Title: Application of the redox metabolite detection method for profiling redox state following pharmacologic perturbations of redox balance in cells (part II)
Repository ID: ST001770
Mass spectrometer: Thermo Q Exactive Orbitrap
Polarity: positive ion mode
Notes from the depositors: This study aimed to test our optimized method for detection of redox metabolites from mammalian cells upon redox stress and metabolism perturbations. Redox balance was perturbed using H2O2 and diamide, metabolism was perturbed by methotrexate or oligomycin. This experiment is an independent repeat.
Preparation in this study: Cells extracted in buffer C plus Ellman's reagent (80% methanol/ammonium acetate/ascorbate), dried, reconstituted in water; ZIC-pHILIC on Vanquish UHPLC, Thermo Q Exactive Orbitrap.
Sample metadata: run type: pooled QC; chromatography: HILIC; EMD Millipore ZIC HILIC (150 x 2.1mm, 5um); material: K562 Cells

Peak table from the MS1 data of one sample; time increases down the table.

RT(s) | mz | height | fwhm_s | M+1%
277 | 206.103 | 3.9e4 | 9 | -
279 | 289.055 | 1.2e5 | 13 | -
279 | 456.917 | 8.7e4 | 24 | -
279 | 432.388 | 8.4e4 | 161 | -
279 | 324.216 | 8.3e4 | 170 | -
279 | 154.097 | 7.9e4 | 261 | -
279 | 152.118 | 7.6e4 | 163 | -
279 | 194.140 | 7.3e4 | 161 | -
279 | 244.118 | 6.1e4 | 21 | -
279 | 447.347 | 6.0e4 | 249 | -
279 | 561.474 | 5.3e4 | 52 | -
279 | 265.180 | 5.2e4 | 11 | -
279 | 125.084 | 5.2e4 | 17 | -
279 | 112.095 | 4.5e4 | 11 | -
279 | 859.899 | 4.3e4 | 11 | -
279 | 156.138 | 4.0e4 | 19 | -
281 | 229.154 | 1.6e5 | 17 | -
281 | 399.250 | 1.2e5 | 126 | -
281 | 436.342 | 1.0e5 | 185 | -
281 | 126.102 | 9.7e4 | 39 | -
281 | 203.183 | 9.3e4 | 270 | -
281 | 131.049 | 9.2e4 | 15 | -
281 | 415.211 | 9.2e4 | 144 | -
281 | 350.326 | 8.4e4 | 100 | -
281 | 376.060 | 8.4e4 | 174 | -
281 | 652.031 | 8.0e4 | 50 | -
281 | 228.123 | 7.9e4 | 133 | -
281 | 149.117 | 7.8e4 | 124 | -
281 | 298.114 | 7.6e4 | 17 | -
281 | 118.065 | 6.9e4 | 13 | -
281 | 234.134 | 6.6e4 | 32 | -
281 | 89.060 | 6.5e4 | 106 | -
281 | 194.129 | 6.2e4 | 17 | -
281 | 152.082 | 5.9e4 | 98 | -
281 | 526.431 | 5.8e4 | 72 | -
281 | 193.108 | 5.6e4 | 85 | -
281 | 410.186 | 5.0e4 | 22 | -
281 | 101.060 | 4.9e4 | 30 | -
281 | 352.321 | 4.9e4 | 13 | -
281 | 188.176 | 4.8e4 | 9 | -
281 | 236.113 | 4.5e4 | 11 | -
281 | 468.298 | 4.4e4 | 24 | -
281 | 156.150 | 4.4e4 | 15 | -
281 | 154.134 | 4.3e4 | 9 | -
283 | 151.097 | 1.5e5 | 222 | -
283 | 86.060 | 1.5e5 | 22 | -
283 | 858.896 | 1.2e5 | 34 | -
283 | 191.129 | 7.2e4 | 146 | -
283 | 128.107 | 6.6e4 | 56 | -
283 | 181.108 | 6.6e4 | 78 | -
283 | 180.113 | 6.5e4 | 104 | -
283 | 150.027 | 5.2e4 | 11 | -
283 | 232.119 | 5.0e4 | 13 | -
283 | 250.188 | 4.8e4 | 15 | -
283 | 246.134 | 4.8e4 | 50 | -
283 | 175.110 | 4.7e4 | 9 | -
286 | 289.248 | 7.5e4 | 183 | -
286 | 219.195 | 7.0e4 | 209 | -
286 | 198.124 | 6.2e4 | 98 | -
286 | 172.097 | 6.2e4 | 59 | -
286 | 252.123 | 4.9e4 | 13 | -
288 | 183.078 | 1.5e5 | 231 | -
288 | 172.170 | 9.5e4 | 172 | -
288 | 257.152 | 8.6e4 | 17 | -
288 | 438.379 | 8.3e4 | 141 | -
288 | 358.295 | 8.3e4 | 93 | -
288 | 136.087 | 8.1e4 | 152 | -
288 | 708.513 | 8.0e4 | 91 | -
288 | 163.098 | 7.5e4 | 178 | -
288 | 429.279 | 6.8e4 | 133 | -
288 | 336.326 | 5.9e4 | 106 | -
288 | 403.305 | 5.9e4 | 28 | -
288 | 712.608 | 5.9e4 | 35 | -
288 | 209.140 | 5.5e4 | 135 | -
288 | 128.071 | 5.0e4 | 19 | -
288 | 149.082 | 5.0e4 | 30 | -
288 | 130.086 | 4.9e4 | 13 | -
288 | 179.129 | 4.9e4 | 30 | -
288 | 248.150 | 4.6e4 | 50 | -
288 | 256.263 | 4.3e4 | 24 | -
288 | 185.184 | 4.1e4 | 13 | -
288 | 153.077 | 3.7e4 | 11 | -
288 | 189.113 | 3.4e4 | 9 | -
290 | 474.379 | 1.0e5 | 98 | -
290 | 144.138 | 8.9e4 | 235 | -
290 | 364.136 | 8.3e4 | 159 | -
290 | 74.098 | 8.0e4 | 13 | -
290 | 513.357 | 7.6e4 | 48 | -
290 | 476.395 | 7.0e4 | 48 | -
290 | 276.144 | 6.7e4 | 24 | -
290 | 206.140 | 5.5e4 | 30 | -
290 | 415.042 | 5.0e4 | 17 | -
290 | 492.405 | 4.9e4 | 13 | -
290 | 546.400 | 4.9e4 | 65 | -
290 | 354.285 | 4.9e4 | 28 | -
290 | 154.990 | 4.7e4 | 17 | -
290 | 611.185 | 4.6e4 | 11 | -
290 | 168.978 | 3.9e4 | 13 | -
292 | 165.991 | 4.3e4 | 37 | -
292 | 142.097 | 4.2e4 | 22 | -
292 | 115.095 | 3.9e4 | 37 | -
294 | 151.112 | 6.6e4 | 159 | -
294 | 156.066 | 5.1e4 | 9 | -
294 | 230.140 | 5.0e4 | 39 | -
294 | 226.159 | 4.0e4 | 13 | -
294 | 177.091 | 3.5e4 | 13 | -
294 | 219.124 | 3.4e4 | 15 | -
296 | 772.970 | 1.0e5 | 13 | -
296 | 304.248 | 8.3e4 | 279 | -
296 | 139.098 | 7.4e4 | 15 | -
296 | 212.106 | 7.0e4 | 63 | -
296 | 154.086 | 6.3e4 | 144 | -
296 | 221.139 | 5.8e4 | 52 | -
296 | 144.066 | 5.8e4 | 13 | -
296 | 234.134 | 5.8e4 | 144 | -
296 | 283.175 | 5.8e4 | 32 | -
296 | 465.377 | 5.8e4 | 65 | -
296 | 244.118 | 5.2e4 | 24 | -
296 | 139.087 | 5.1e4 | 142 | -
296 | 492.454 | 4.9e4 | 52 | -
296 | 170.092 | 4.8e4 | 9 | -
296 | 166.107 | 4.6e4 | 20 | -
296 | 471.105 | 4.4e4 | 9 | -
296 | 330.264 | 4.3e4 | 17 | -
296 | 232.119 | 4.0e4 | 11 | -
296 | 382.034 | 4.0e4 | 11 | -
296 | 289.274 | 3.7e4 | 17 | -
296 | 164.118 | 3.7e4 | 24 | -
296 | 136.112 | 3.3e4 | 11 | -
299 | 826.926 | 9.5e4 | 20 | -
299 | 257.152 | 7.4e4 | 26 | -
299 | 357.283 | 6.0e4 | 33 | -
299 | 130.050 | 5.4e4 | 22 | -
299 | 212.164 | 5.0e4 | 19 | -
299 | 211.181 | 4.9e4 | 11 | -
299 | 424.945 | 4.7e4 | 15 | -
299 | 446.347 | 4.3e4 | 11 | -
299 | 262.143 | 4.2e4 | 11 | -
299 | 294.227 | 4.2e4 | 39 | -
299 | 170.118 | 3.9e4 | 9 | -
301 | 141.102 | 5.2e4 | 24 | -
301 | 738.623 | 3.8e4 | 13 | -
301 | 746.604 | 3.6e4 | 13 | -
303 | 165.114 | 8.3e4 | 168 | -
303 | 137.082 | 7.8e4 | 176 | -
303 | 284.206 | 5.4e4 | 13 | -
303 | 237.170 | 5.1e4 | 74 | -
303 | 214.984 | 4.8e4 | 20 | -
303 | 180.102 | 4.7e4 | 11 | -
303 | 236.113 | 4.6e4 | 9 | -
303 | 442.938 | 3.8e4 | 9 | -
305 | 430.953 | 1.2e5 | 24 | -
305 | 462.925 | 9.0e4 | 43 | -
305 | 168.113 | 6.8e4 | 150 | -
305 | 169.122 | 4.9e4 | 61 | -
305 | 185.184 | 4.6e4 | 11 | -
305 | 280.162 | 4.5e4 | 26 | -
305 | 182.129 | 4.3e4 | 46 | -
305 | 214.180 | 4.2e4 | 17 | -
305 | 141.091 | 3.9e4 | 9 | -
305 | 760.219 | 3.5e4 | 17 | -
305 | 289.176 | 3.2e4 | 9 | -
305 | 308.206 | 3.1e4 | 11 | -
307 | 170.129 | 5.4e4 | 89 | -
307 | 611.185 | 5.3e4 | 15 | -
307 | 125.036 | 5.1e4 | 22 | -
307 | 140.107 | 5.0e4 | 55 | -
307 | 194.129 | 4.1e4 | 9 | -
307 | 139.106 | 3.7e4 | 13 | -
309 | 262.165 | 8.1e4 | 65 | -
309 | 240.180 | 6.5e4 | 133 | -
309 | 140.118 | 5.1e4 | 37 | -
309 | 492.405 | 4.7e4 | 15 | -
309 | 577.413 | 3.5e4 | 9 | -
309 | 114.111 | 3.4e4 | 11 | -
312 | 142.063 | 1.6e5 | 13 | -
312 | 211.169 | 4.7e4 | 46 | -
312 | 212.033 | 4.3e4 | 11 | -
312 | 117.091 | 4.1e4 | 11 | -
312 | 171.100 | 4.0e4 | 26 | -
312 | 290.269 | 3.7e4 | 11 | -
314 | 203.103 | 6.8e4 | 22 | -
314 | 209.154 | 6.3e4 | 99 | -
314 | 314.146 | 6.1e4 | 118 | -
314 | 234.918 | 4.8e4 | 11 | -
314 | 123.117 | 4.7e4 | 15 | -
314 | 242.284 | 4.2e4 | 11 | -
314 | 232.119 | 3.7e4 | 26 | -
316 | 150.103 | 6.5e4 | 56 | -
316 | 212.143 | 6.4e4 | 59 | -
316 | 167.093 | 5.6e4 | 26 | -
316 | 214.099 | 5.6e4 | 41 | -
316 | 282.221 | 5.2e4 | 35 | -
316 | 192.113 | 4.8e4 | 28 | -
316 | 306.300 | 4.4e4 | 13 | -
316 | 310.310 | 4.2e4 | 13 | -
316 | 197.154 | 4.2e4 | 9 | -
316 | 177.091 | 4.0e4 | 26 | -
316 | 352.321 | 4.0e4 | 11 | -
316 | 151.087 | 4.0e4 | 9 | -
316 | 200.968 | 3.9e4 | 15 | -
318 | 209.092 | 1.1e5 | 17 | -
318 | 169.134 | 7.6e4 | 259 | -
318 | 594.020 | 7.4e4 | 13 | -
318 | 252.102 | 5.0e4 | 15 | -
318 | 410.186 | 4.2e4 | 13 | -
320 | 209.069 | 1.4e5 | 17 | -
320 | 370.233 | 8.6e4 | 13 | -
320 | 172.133 | 7.1e4 | 238 | -
320 | 342.169 | 6.6e4 | 9 | -
320 | 129.066 | 6.0e4 | 11 | -
320 | 468.299 | 5.9e4 | 13 | -
320 | 245.150 | 5.6e4 | 74 | -
320 | 236.124 | 5.6e4 | 13 | -
320 | 369.134 | 4.6e4 | 11 | -
320 | 251.068 | 3.9e4 | 15 | -
320 | 192.124 | 3.9e4 | 15 | -
320 | 256.263 | 3.8e4 | 11 | -
320 | 126.091 | 3.5e4 | 11 | -
320 | 308.206 | 3.0e4 | 7 | -
323 | 329.142 | 1.2e5 | 11 | -
323 | 144.102 | 9.3e4 | 22 | -
323 | 108.056 | 6.6e4 | 161 | -
323 | 387.153 | 6.6e4 | 15 | -
323 | 186.952 | 6.6e4 | 81 | -
323 | 111.055 | 6.1e4 | 33 | -
323 | 252.049 | 5.6e4 | 15 | -
323 | 149.082 | 5.4e4 | 22 | -
323 | 236.073 | 5.3e4 | 17 | -
323 | 611.184 | 4.7e4 | 44 | -
323 | 251.054 | 4.6e4 | 11 | -
323 | 235.155 | 4.2e4 | 37 | -
323 | 224.164 | 3.8e4 | 13 | -
323 | 125.084 | 3.7e4 | 11 | -
325 | 400.243 | 6.7e4 | 214 | -
325 | 207.124 | 6.3e4 | 146 | -
325 | 228.098 | 6.3e4 | 26 | -
325 | 282.030 | 5.9e4 | 15 | -
325 | 282.221 | 4.9e4 | 11 | -
325 | 158.165 | 4.8e4 | 50 | -
325 | 216.124 | 4.8e4 | 17 | -
325 | 415.042 | 4.5e4 | 24 | -
325 | 416.373 | 4.3e4 | 26 | -
325 | 206.140 | 4.3e4 | 24 | -
325 | 432.238 | 4.3e4 | 33 | -
325 | 170.092 | 4.2e4 | 9 | -
325 | 332.279 | 4.1e4 | 17 | -
325 | 244.118 | 3.9e4 | 11 | -
325 | 570.457 | 3.8e4 | 17 | -
327 | 281.085 | 1.0e5 | 13 | -
327 | 145.170 | 9.4e4 | 226 | -
327 | 155.118 | 7.0e4 | 251 | -
327 | 131.118 | 6.2e4 | 83 | -
327 | 342.300 | 6.2e4 | 76 | -
327 | 384.403 | 6.0e4 | 55 | -
327 | 204.088 | 5.7e4 | 72 | -
327 | 344.315 | 5.5e4 | 20 | -
327 | 91.054 | 4.4e4 | 31 | -
327 | 194.129 | 4.2e4 | 24 | -
327 | 214.180 | 4.0e4 | 9 | -
327 | 360.311 | 3.8e4 | 13 | -
327 | 205.145 | 3.3e4 | 15 | -
327 | 368.425 | 3.1e4 | 9 | -
329 | 259.103 | 1.0e5 | 15 | -
329 | 126.103 | 9.7e4 | 227 | -
329 | 126.066 | 7.6e4 | 167 | -
329 | 252.123 | 5.4e4 | 41 | -
329 | 156.138 | 5.4e4 | 48 | -
329 | 167.093 | 5.4e4 | 87 | -
329 | 142.098 | 4.8e4 | 24 | -
329 | 166.134 | 4.7e4 | 9 | -
329 | 471.105 | 4.5e4 | 31 | -
329 | 242.284 | 4.0e4 | 9 | -
329 | 177.055 | 3.9e4 | 11 | -
331 | 144.927 | 1.1e5 | 44 | -
331 | 173.092 | 7.9e4 | 15 | -
331 | 227.086 | 6.7e4 | 11 | -
331 | 238.180 | 6.5e4 | 146 | -
331 | 155.082 | 6.0e4 | 24 | -
331 | 284.206 | 5.2e4 | 9 | -
331 | 253.180 | 4.9e4 | 41 | -
331 | 352.321 | 4.1e4 | 13 | -
331 | 168.946 | 3.7e4 | 20 | -
331 | 164.118 | 3.5e4 | 11 | -
331 | 533.387 | 2.9e4 | 9 | -
333 | 193.144 | 8.1e4 | 257 | -
333 | 212.033 | 6.0e4 | 24 | -
333 | 128.071 | 4.2e4 | 15 | -
333 | 141.102 | 4.1e4 | 22 | -
333 | 561.474 | 3.8e4 | 13 | -
333 | 357.283 | 3.7e4 | 18 | -
333 | 185.117 | 3.7e4 | 13 | -
333 | 196.126 | 2.8e4 | 13 | -
336 | 158.081 | 1.3e5 | 22 | -
336 | 234.918 | 8.1e4 | 13 | -
336 | 208.934 | 6.2e4 | 120 | -
336 | 85.028 | 4.9e4 | 9 | -
336 | 116.071 | 4.7e4 | 13 | -
336 | 296.051 | 4.7e4 | 15 | -
336 | 168.077 | 3.9e4 | 9 | -
336 | 180.102 | 3.5e4 | 9 | -
338 | 204.133 | 6.4e4 | 11 | -
338 | 212.106 | 6.0e4 | 31 | -
338 | 230.916 | 5.5e4 | 31 | -
338 | 202.119 | 4.9e4 | 9 | -
338 | 166.975 | 4.5e4 | 15 | -
338 | 310.310 | 4.2e4 | 13 | -
338 | 153.102 | 4.1e4 | 11 | -
338 | 446.347 | 3.6e4 | 13 | -
338 | 126.091 | 3.6e4 | 13 | -
338 | 213.185 | 3.4e4 | 11 | -
340 | 103.956 | 6.4e4 | 187 | -
340 | 139.018 | 5.0e4 | 24 | -
340 | 327.078 | 4.7e4 | 31 | -
340 | 309.227 | 3.4e4 | 9 | -
340 | 410.185 | 3.1e4 | 15 | -
340 | 208.119 | 2.8e4 | 9 | -
340 | 244.118 | 2.7e4 | 11 | -
342 | 130.086 | 1.3e5 | 17 | -
342 | 129.139 | 8.5e4 | 63 | -
342 | 160.097 | 5.8e4 | 26 | -
342 | 236.124 | 5.6e4 | 13 | -
342 | 87.092 | 5.3e4 | 109 | -
342 | 144.102 | 5.1e4 | 13 | -
342 | 170.165 | 5.0e4 | 35 | -
342 | 225.196 | 4.9e4 | 26 | -
342 | 282.030 | 4.9e4 | 15 | -
342 | 342.300 | 4.8e4 | 15 | -
342 | 252.049 | 4.2e4 | 11 | -
342 | 354.285 | 3.7e4 | 11 | -
342 | 128.071 | 3.1e4 | 9 | -
344 | 329.142 | 8.8e4 | 9 | -
344 | 132.097 | 5.4e4 | 9 | -
344 | 251.068 | 5.0e4 | 13 | -
344 | 387.153 | 4.7e4 | 9 | -
344 | 170.118 | 4.6e4 | 13 | -
344 | 101.060 | 4.5e4 | 50 | -
344 | 400.306 | 4.2e4 | 15 | -
344 | 360.310 | 3.8e4 | 9 | -
344 | 106.086 | 3.8e4 | 13 | -
344 | 738.623 | 3.6e4 | 9 | -
344 | 202.108 | 3.4e4 | 15 | -
344 | 168.123 | 3.4e4 | 9 | -
347 | 687.215 | 1.3e5 | 20 | 51
347 | 112.051 | 5.7e4 | 11 | -
347 | 403.305 | 4.1e4 | 18 | -
347 | 141.091 | 4.1e4 | 35 | -
347 | 342.169 | 3.8e4 | 11 | -
347 | 280.104 | 3.2e4 | 9 | -
349 | 370.233 | 9.9e4 | 13 | -
349 | 142.086 | 6.0e4 | 44 | -
349 | 136.062 | 5.1e4 | 52 | -
349 | 310.310 | 3.9e4 | 9 | -
349 | 110.071 | 3.8e4 | 13 | -
351 | 241.079 | 1.7e5 | 11 | -
351 | 127.061 | 1.2e5 | 15 | -
351 | 118.090 | 7.6e4 | 9 | -
351 | 253.180 | 5.2e4 | 11 | -
351 | 250.188 | 4.9e4 | 72 | -
351 | 226.159 | 4.4e4 | 15 | -
351 | 111.055 | 4.4e4 | 13 | -
351 | 216.124 | 3.8e4 | 20 | -
353 | 540.013 | 1.4e5 | 9 | -
353 | 388.987 | 7.7e4 | 11 | -
353 | 256.175 | 6.4e4 | 142 | -
353 | 168.011 | 5.8e4 | 15 | -
353 | 319.054 | 5.4e4 | 15 | -
353 | 143.107 | 5.1e4 | 63 | -
353 | 90.091 | 4.9e4 | 76 | -
353 | 365.207 | 4.9e4 | 39 | -
353 | 206.140 | 4.6e4 | 9 | -
353 | 139.112 | 4.6e4 | 48 | -
353 | 181.122 | 4.5e4 | 20 | -
353 | 759.220 | 4.5e4 | 37 | -
353 | 140.118 | 4.5e4 | 46 | -
353 | 212.164 | 4.2e4 | 11 | -
353 | 287.221 | 4.2e4 | 28 | -
353 | 215.158 | 4.2e4 | 9 | -
353 | 183.102 | 4.1e4 | 11 | -
353 | 177.091 | 4.0e4 | 20 | -
353 | 304.175 | 3.9e4 | 22 | -
353 | 206.129 | 3.6e4 | 9 | -
355 | 118.083 | 1.3e5 | 9 | -
355 | 176.139 | 1.2e5 | 15 | -
355 | 258.991 | 1.2e5 | 13 | -
355 | 410.016 | 9.8e4 | 11 | -
355 | 561.994 | 9.6e4 | 9 | -
355 | 348.994 | 8.9e4 | 11 | -
355 | 171.076 | 7.0e4 | 9 | -
355 | 288.192 | 6.4e4 | 11 | -
355 | 482.405 | 5.9e4 | 79 | -
355 | 251.046 | 4.8e4 | 11 | -
355 | 115.964 | 4.7e4 | 22 | -
355 | 117.091 | 4.7e4 | 22 | -
355 | 357.283 | 4.3e4 | 28 | -
355 | 192.113 | 4.1e4 | 31 | -
355 | 125.096 | 4.0e4 | 20 | -
355 | 204.087 | 4.0e4 | 9 | -
355 | 308.206 | 3.2e4 | 7 | -
357 | 259.092 | 1.6e5 | 9 | -
